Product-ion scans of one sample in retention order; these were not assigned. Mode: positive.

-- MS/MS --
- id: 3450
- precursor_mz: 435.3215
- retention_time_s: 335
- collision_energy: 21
159.857=391,
186.863=371,
325.709=435,
385.929=407,
414.083=465,
430.248=379,
435.325=9999

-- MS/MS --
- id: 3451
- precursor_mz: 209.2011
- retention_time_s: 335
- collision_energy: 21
149.023=1229,
150.026=70,
167.034=186,
209.201=9999

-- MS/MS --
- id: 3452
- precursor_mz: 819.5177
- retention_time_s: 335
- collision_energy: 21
148.177=6469,
189.959=5981,
280.733=7133,
303.823=6064,
339.391=6039,
429.240=9999,
454.932=6259,
654.151=7465

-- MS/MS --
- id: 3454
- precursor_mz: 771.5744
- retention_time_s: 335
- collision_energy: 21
413.266=9999

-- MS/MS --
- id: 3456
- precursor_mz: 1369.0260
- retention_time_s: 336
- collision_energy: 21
173.153=759,
338.966=162,
767.772=182,
1313.668=190,
1369.027=9999

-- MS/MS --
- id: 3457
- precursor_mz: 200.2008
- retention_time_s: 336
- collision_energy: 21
140.143=3127,
200.201=9999

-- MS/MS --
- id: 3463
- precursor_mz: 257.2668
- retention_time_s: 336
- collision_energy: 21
195.012=94,
257.267=9999

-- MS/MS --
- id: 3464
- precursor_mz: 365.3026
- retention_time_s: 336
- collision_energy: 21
365.303=9999

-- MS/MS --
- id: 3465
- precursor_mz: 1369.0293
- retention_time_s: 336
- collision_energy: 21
173.153=9999,
262.865=5761,
374.400=6064,
405.734=7270,
521.796=5761,
527.081=5556

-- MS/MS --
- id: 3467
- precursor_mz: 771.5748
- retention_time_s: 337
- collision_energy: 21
413.266=8808,
414.270=9999

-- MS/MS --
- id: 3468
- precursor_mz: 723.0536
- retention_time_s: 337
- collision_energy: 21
173.154=2269,
174.157=206,
175.133=582,
184.073=719,
203.085=414,
231.195=433,
233.175=620,
291.216=179,
405.322=133,
463.364=122,
714.038=690,
714.539=658,
715.042=235,
723.053=9999

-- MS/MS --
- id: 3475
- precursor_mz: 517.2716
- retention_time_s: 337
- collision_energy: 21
97.026=470,
158.964=1684,
381.298=9999,
415.228=485

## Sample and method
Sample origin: Homo sapiens; human cytomegalovirus
Instrument: Thermo Orbitrap Exploris 240
Strain: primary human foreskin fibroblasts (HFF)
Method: positive mode, reversed phase C18
Material: cultured primary fibroblast cells
Time: 72 hours post infection
Treatment: HCMV infection with vehicle (water)
Sample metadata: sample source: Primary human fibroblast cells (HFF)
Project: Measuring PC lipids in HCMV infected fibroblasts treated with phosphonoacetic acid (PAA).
